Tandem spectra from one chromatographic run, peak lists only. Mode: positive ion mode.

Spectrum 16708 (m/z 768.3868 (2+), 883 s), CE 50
m/z 226.832 (25) 228.401 (54) 228.432 (100) 236.999 (26) 261.475 (26) 365.162 (26) 768.379 (45)

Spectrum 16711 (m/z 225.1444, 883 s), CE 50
m/z 58.065 (63) 68.049 (33) 70.065 (100) 72.081 (38) 82.065 (44) 93.987 (28) 153.139 (38) 181.134 (48)

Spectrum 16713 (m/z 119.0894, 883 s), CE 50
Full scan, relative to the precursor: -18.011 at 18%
m/z 45.322 (32) 56.050 (33) 56.523 (32) 72.080 (36) 73.084 (100) 111.699 (25) 114.593 (25)

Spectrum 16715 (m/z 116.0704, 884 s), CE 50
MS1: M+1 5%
m/z 70.065 (100) 116.070 (20)

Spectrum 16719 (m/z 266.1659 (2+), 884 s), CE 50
m/z 60.056 (9) 69.070 (14) 70.065 (61) 84.081 (100) 85.084 (4) 86.097 (7) 88.040 (7) 98.060 (6) 110.071 (20) 112.087 (14) 129.102 (15) 130.086 (12) 157.108 (8) 174.134 (9) 225.169 (7) 228.424 (28) 242.198 (8) 249.136 (5)

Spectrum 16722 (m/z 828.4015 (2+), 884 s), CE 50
m/z 171.077 (100) 182.169 (16) 228.421 (70) 242.113 (21) 300.119 (46) 388.218 (37) 828.400 (22) 856.051 (18) 1240.601 (53)

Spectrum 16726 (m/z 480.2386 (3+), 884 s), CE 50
m/z 228.408 (100) 316.853 (21) 501.247 (23) 529.305 (23) 565.642 (20)

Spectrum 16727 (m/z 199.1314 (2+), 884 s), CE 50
m/z 67.893 (9) 70.029 (10) 70.065 (15) 84.081 (57) 86.097 (42) 103.424 (11) 110.072 (28) 116.034 (17) 155.908 (10) 160.378 (9) 228.408 (100) 228.439 (16)

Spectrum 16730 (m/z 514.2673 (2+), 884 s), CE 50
m/z 108.866 (61) 228.388 (85) 228.405 (89) 228.437 (100) 228.459 (61) 420.708 (71) 514.269 (49)

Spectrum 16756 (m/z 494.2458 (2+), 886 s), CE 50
m/z 129.102 (44) 145.060 (26) 173.056 (20) 175.120 (19) 228.417 (100) 259.777 (15) 331.208 (22) 372.703 (33) 446.240 (21) 480.324 (16) 631.357 (17) 744.393 (29)

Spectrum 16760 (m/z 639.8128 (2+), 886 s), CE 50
m/z 155.380 (27) 171.075 (29) 228.411 (100) 385.126 (32) 432.943 (34) 479.250 (31) 582.299 (34) 639.811 (62)

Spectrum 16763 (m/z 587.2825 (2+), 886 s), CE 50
m/z 188.566 (16) 228.417 (100) 236.322 (13) 371.697 (13)

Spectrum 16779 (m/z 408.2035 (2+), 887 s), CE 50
m/z 90.609 (13) 111.149 (13) 125.788 (12) 179.430 (13) 228.399 (57) 228.432 (100) 237.838 (11)

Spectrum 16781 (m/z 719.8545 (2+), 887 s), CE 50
m/z 167.890 (23) 171.077 (32) 228.402 (100) 228.452 (63) 228.459 (50) 228.510 (27) 324.778 (27) 396.187 (26) 444.167 (28) 566.761 (24) 626.790 (31) 635.304 (32) 636.969 (24) 721.371 (39) 994.029 (24) 1180.694 (26)

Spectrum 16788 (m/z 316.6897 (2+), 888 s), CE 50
m/z 70.065 (24) 74.060 (19) 84.081 (100) 86.096 (21) 112.087 (8) 129.102 (17) 130.087 (14) 138.066 (6) 147.113 (7) 197.103 (5) 199.108 (5) 223.119 (7) 228.411 (8) 241.130 (28) 258.156 (15) 486.271 (6)

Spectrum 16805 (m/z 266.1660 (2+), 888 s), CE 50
m/z 68.124 (7) 70.065 (36) 84.081 (100) 92.050 (7) 110.071 (37) 112.087 (8) 129.103 (15) 147.786 (8) 228.418 (65) 231.125 (12) 272.822 (8) 428.706 (8) 443.870 (8)

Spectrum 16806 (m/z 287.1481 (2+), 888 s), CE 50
m/z 70.029 (11) 70.065 (70) 74.060 (75) 84.081 (25) 88.039 (16) 105.536 (10) 110.071 (84) 112.087 (15) 116.034 (31) 120.081 (51) 122.071 (19) 140.404 (10) 145.061 (26) 185.104 (21) 228.399 (56) 228.431 (100) 258.637 (13) 386.833 (10)

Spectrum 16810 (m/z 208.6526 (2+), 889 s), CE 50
m/z 58.172 (9) 60.055 (10) 68.148 (9) 69.070 (13) 70.065 (57) 84.044 (11) 84.081 (100) 86.096 (19) 94.589 (11) 106.118 (8) 114.907 (8) 175.118 (10) 181.098 (17) 228.407 (46) 229.620 (10) 293.953 (9) 385.796 (8)

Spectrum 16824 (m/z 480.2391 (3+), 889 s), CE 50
m/z 171.078 (19) 171.210 (13) 228.410 (100) 342.616 (13) 501.239 (37) 501.745 (26) 549.770 (19) 578.280 (18) 578.782 (21) 634.804 (30)

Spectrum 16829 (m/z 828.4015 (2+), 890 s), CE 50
m/z 171.075 (100) 228.423 (65) 388.220 (52) 393.300 (22) 394.614 (21) 481.607 (26) 828.402 (33) 1240.598 (49) 1268.575 (36) 1447.669 (25)

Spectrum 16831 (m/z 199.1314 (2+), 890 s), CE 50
m/z 54.469 (14) 57.514 (12) 61.481 (12) 84.081 (72) 86.096 (61) 97.744 (13) 110.071 (35) 136.365 (11) 228.407 (100) 228.439 (31) 264.877 (10) 271.654 (11) 394.792 (12)

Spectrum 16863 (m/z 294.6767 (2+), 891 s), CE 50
m/z 69.557 (9) 70.065 (21) 84.081 (100) 86.097 (26) 101.526 (8) 125.120 (9) 127.087 (11) 128.380 (8) 129.103 (10) 154.926 (9) 197.104 (29) 223.305 (10) 228.417 (88) 237.576 (13) 246.928 (11) 318.893 (9) 446.938 (9) 467.083 (9)

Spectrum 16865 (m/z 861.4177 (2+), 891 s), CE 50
m/z 228.412 (100) 415.382 (16) 553.458 (18) 861.422 (29)

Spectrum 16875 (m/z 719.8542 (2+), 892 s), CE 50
m/z 171.077 (26) 175.119 (8) 228.425 (51) 385.091 (7) 541.255 (15) 571.326 (8) 626.289 (19) 634.802 (28) 635.302 (11) 719.855 (100) 722.395 (7) 890.579 (7) 917.524 (7) 956.930 (6) 984.478 (11) 1138.546 (7) 1251.565 (11) 1338.842 (7)

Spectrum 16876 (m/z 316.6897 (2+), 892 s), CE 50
m/z 70.065 (22) 72.471 (6) 74.060 (19) 80.672 (6) 84.081 (100) 86.096 (20) 89.178 (6) 112.087 (9) 115.087 (8) 118.075 (5) 129.102 (12) 130.086 (19) 153.490 (7) 228.422 (18) 241.130 (17) 258.157 (8) 434.907 (6)

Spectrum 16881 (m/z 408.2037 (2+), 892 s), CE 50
m/z 93.758 (22) 104.905 (18) 202.617 (24) 228.399 (43) 228.430 (100) 258.204 (21) 311.461 (20) 387.126 (21) 444.183 (25) 556.105 (22) 755.736 (26)

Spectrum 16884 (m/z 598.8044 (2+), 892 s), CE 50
m/z 176.433 (20) 228.412 (100) 257.908 (24) 975.423 (23)

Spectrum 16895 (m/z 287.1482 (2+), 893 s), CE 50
m/z 70.065 (59) 74.060 (21) 81.259 (15) 84.081 (34) 84.921 (13) 95.060 (14) 110.071 (69) 112.678 (12) 116.034 (23) 120.081 (49) 122.071 (17) 185.103 (30) 228.417 (100) 232.141 (16) 235.119 (12) 420.152 (13)

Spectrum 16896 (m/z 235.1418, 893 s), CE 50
m/z 56.049 (4) 84.081 (100) 85.084 (100) 130.106 (6)

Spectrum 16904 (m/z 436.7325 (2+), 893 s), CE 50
m/z 125.436 (17) 129.103 (52) 132.233 (17) 153.974 (19) 228.417 (100) 296.174 (21) 328.090 (20) 372.707 (27) 586.457 (21) 631.357 (20)

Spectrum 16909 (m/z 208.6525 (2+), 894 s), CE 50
m/z 60.056 (6) 67.747 (5) 69.070 (6) 70.065 (40) 79.329 (5) 84.044 (14) 84.081 (100) 86.097 (17) 88.724 (5) 96.791 (5) 102.853 (5) 175.118 (8) 181.098 (7) 219.627 (4) 228.417 (69) 288.201 (9) 348.656 (5)

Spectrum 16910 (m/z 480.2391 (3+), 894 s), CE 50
m/z 228.413 (100) 501.240 (53) 528.148 (21) 578.774 (30)

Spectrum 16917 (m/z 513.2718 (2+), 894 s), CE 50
m/z 127.088 (23) 129.103 (100) 228.407 (53) 228.436 (39) 233.265 (26) 769.385 (29)

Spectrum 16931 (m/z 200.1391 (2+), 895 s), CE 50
m/z 58.104 (13) 60.056 (13) 66.972 (14) 70.065 (17) 79.899 (13) 82.163 (13) 84.081 (100) 86.096 (19) 99.055 (24) 183.114 (26) 228.425 (50) 239.985 (14) 243.540 (15)

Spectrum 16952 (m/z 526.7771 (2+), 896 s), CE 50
m/z 110.071 (52) 118.457 (31) 131.331 (31) 132.948 (33) 171.889 (29) 225.169 (32) 228.419 (100) 417.508 (37) 778.455 (37) 881.628 (40)

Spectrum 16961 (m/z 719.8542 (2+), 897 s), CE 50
m/z 171.076 (30) 175.119 (16) 228.403 (30) 279.991 (13) 541.254 (20) 626.299 (14) 634.802 (19) 635.311 (14) 719.852 (100) 984.428 (20)

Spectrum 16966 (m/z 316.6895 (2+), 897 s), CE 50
m/z 70.065 (23) 79.622 (17) 84.081 (34) 94.542 (15) 145.586 (15) 228.395 (31) 228.426 (100) 258.265 (17) 299.865 (16) 383.675 (16) 419.343 (17)

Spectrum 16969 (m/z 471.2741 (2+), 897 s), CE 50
m/z 110.071 (10) 129.102 (8) 173.128 (8) 183.908 (5) 228.422 (100) 317.308 (5) 512.771 (5) 546.889 (5) 872.669 (7)

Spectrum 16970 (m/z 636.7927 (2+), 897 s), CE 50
m/z 144.841 (12) 158.359 (14) 171.077 (16) 173.393 (15) 228.417 (100) 375.841 (16)

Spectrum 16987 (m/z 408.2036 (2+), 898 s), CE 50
m/z 106.986 (10) 228.400 (75) 228.432 (100) 253.365 (10) 306.680 (8) 799.092 (12)

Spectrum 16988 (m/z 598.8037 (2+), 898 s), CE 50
m/z 228.419 (100) 416.695 (44) 480.753 (42) 577.680 (46) 865.329 (42)

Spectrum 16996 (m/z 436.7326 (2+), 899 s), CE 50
m/z 101.071 (51) 107.283 (14) 115.389 (16) 116.071 (13) 121.336 (15) 129.102 (83) 143.082 (18) 175.119 (29) 190.471 (14) 219.890 (15) 228.408 (100) 290.050 (17) 331.210 (40) 372.706 (21) 446.236 (40) 631.344 (20) 744.418 (17)

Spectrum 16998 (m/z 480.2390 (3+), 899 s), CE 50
m/z 228.411 (100) 228.436 (43) 274.104 (44)

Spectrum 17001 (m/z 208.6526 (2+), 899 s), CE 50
m/z 70.065 (75) 77.957 (16) 78.231 (15) 84.044 (34) 84.081 (54) 107.867 (18) 228.396 (39) 228.428 (100) 409.834 (18)

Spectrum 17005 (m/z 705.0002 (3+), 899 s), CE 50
m/z 218.891 (22) 228.426 (100)

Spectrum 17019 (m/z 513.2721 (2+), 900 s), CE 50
m/z 111.622 (30) 129.102 (89) 226.057 (37) 228.403 (86) 228.433 (100) 361.691 (35) 471.018 (35) 597.337 (39) 606.737 (33)

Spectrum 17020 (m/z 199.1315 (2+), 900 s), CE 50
m/z 55.368 (13) 56.070 (14) 58.812 (12) 69.070 (17) 79.776 (13) 82.018 (13) 84.081 (60) 86.096 (100) 89.809 (14) 92.871 (13) 110.071 (48) 113.308 (15) 128.692 (14) 146.911 (13) 156.077 (51) 228.427 (48)

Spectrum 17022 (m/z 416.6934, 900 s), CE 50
m/z 70.065 (62) 84.044 (44) 84.081 (100) 129.102 (45)

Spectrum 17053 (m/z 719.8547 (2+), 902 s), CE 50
m/z 228.418 (100) 241.283 (19) 298.865 (19) 330.898 (20) 540.345 (23) 719.851 (24)

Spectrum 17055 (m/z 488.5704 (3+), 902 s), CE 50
m/z 228.399 (52) 228.430 (100) 268.914 (25) 317.587 (21) 540.149 (24) 547.124 (23)

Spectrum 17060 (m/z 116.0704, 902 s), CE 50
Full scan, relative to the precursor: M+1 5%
m/z 70.065 (100) 116.070 (19)

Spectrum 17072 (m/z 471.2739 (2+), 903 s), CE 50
m/z 103.531 (7) 110.071 (11) 112.981 (8) 115.867 (8) 129.103 (12) 133.699 (8) 173.129 (13) 228.417 (100) 683.051 (8)

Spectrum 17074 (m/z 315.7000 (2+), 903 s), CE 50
m/z 72.081 (41) 84.081 (100) 87.939 (9) 108.988 (10) 175.120 (10) 188.021 (9) 228.403 (18) 228.432 (20)

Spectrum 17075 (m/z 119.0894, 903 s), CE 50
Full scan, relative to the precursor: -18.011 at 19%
m/z 45.545 (49) 73.084 (100) 78.116 (54) 80.695 (49) 83.528 (57)

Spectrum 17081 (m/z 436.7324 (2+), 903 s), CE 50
m/z 96.208 (20) 101.071 (38) 128.152 (20) 128.306 (19) 129.102 (100) 131.809 (23) 143.082 (26) 175.119 (30) 228.410 (41) 331.211 (45) 372.705 (54) 404.270 (21) 446.235 (41)

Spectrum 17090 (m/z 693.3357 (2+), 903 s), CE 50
m/z 228.393 (16) 228.425 (100) 344.443 (5) 513.776 (5)

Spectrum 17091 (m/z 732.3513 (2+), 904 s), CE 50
m/z 193.468 (14) 228.408 (100) 228.439 (25) 543.345 (14) 593.958 (15) 603.854 (14) 807.673 (15)

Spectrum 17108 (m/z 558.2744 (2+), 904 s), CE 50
m/z 129.103 (17) 176.135 (16) 228.401 (97) 228.433 (100) 254.406 (19) 321.972 (16) 331.348 (18) 406.890 (16)

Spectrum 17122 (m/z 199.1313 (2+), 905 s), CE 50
m/z 65.300 (20) 72.081 (30) 84.081 (36) 86.096 (56) 110.071 (22) 156.076 (30) 228.428 (100) 323.943 (20)

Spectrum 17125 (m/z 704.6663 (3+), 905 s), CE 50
m/z 150.758 (8) 151.788 (9) 159.451 (10) 187.878 (10) 228.407 (100) 228.439 (29) 273.139 (9) 291.289 (11) 292.655 (10) 512.148 (10) 683.338 (18)

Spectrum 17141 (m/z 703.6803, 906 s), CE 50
m/z 95.033 (16) 129.491 (15) 136.988 (16) 160.707 (16) 228.418 (100) 535.518 (21)

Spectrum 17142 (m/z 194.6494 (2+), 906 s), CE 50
m/z 53.692 (10) 73.339 (11) 74.511 (11) 75.844 (11) 84.080 (100) 86.096 (17) 92.345 (10) 130.086 (11) 135.044 (12) 160.505 (10) 176.547 (11) 228.424 (72)

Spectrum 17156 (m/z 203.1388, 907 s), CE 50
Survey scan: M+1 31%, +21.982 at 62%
m/z 52.013 (17) 84.081 (100) 86.097 (55) 88.971 (12)

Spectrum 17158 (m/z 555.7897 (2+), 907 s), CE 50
m/z 130.086 (29) 133.030 (31) 169.338 (30) 188.571 (35) 228.404 (100) 228.434 (69) 255.765 (29) 272.728 (32) 579.233 (31)

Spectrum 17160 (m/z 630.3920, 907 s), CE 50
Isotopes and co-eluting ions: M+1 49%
m/z 70.065 (70) 84.081 (100) 129.103 (55) 152.891 (30) 175.119 (31) 630.391 (55)

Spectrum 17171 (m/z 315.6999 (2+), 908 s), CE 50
m/z 70.065 (9) 72.081 (26) 84.081 (100) 118.918 (6) 152.289 (6) 175.119 (10) 225.836 (6) 228.406 (33) 228.437 (9) 367.254 (6) 502.293 (8)

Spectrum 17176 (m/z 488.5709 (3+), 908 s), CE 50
m/z 228.417 (100) 344.306 (8) 639.819 (10) 664.890 (10) 817.984 (7)

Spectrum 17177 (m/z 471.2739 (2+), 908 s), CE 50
m/z 102.384 (10) 110.071 (17) 129.103 (15) 161.560 (10) 173.129 (10) 188.549 (9) 228.410 (100) 228.440 (16) 269.736 (10) 554.808 (13) 560.655 (10)

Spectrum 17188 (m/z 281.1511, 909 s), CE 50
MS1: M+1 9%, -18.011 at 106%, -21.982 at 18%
m/z 59.553 (9) 59.762 (8) 70.065 (10) 74.667 (7) 122.082 (9) 134.081 (36) 155.423 (8) 228.417 (100)

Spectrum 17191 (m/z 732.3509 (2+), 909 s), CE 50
m/z 171.077 (69) 189.541 (29) 228.412 (100) 582.299 (36) 691.072 (33) 729.975 (33) 732.353 (97) 781.409 (32) 791.465 (33) 979.409 (35)

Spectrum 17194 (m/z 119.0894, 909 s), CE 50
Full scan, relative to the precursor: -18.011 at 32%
m/z 41.097 (44) 50.778 (58) 55.054 (60) 59.221 (45) 73.084 (100)

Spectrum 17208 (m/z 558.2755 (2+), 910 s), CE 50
m/z 129.103 (14) 141.197 (9) 147.541 (8) 175.157 (7) 208.222 (7) 208.706 (7) 228.417 (100)

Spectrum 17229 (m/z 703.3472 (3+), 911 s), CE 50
m/z 228.417 (100) 295.205 (5) 347.640 (5) 528.935 (5) 545.651 (5) 703.350 (13) 820.543 (5) 1091.942 (5) 1525.579 (5)

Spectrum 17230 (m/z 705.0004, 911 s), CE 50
m/z 86.060 (100) 88.012 (66) 375.328 (75) 426.172 (76)

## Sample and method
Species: Escherichia coli
MS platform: Thermo Orbitrap Exploris 240
Sample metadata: time: 2 h; material: culture supernatant; dose: 4x MIC; strain: clinical isolate
Title: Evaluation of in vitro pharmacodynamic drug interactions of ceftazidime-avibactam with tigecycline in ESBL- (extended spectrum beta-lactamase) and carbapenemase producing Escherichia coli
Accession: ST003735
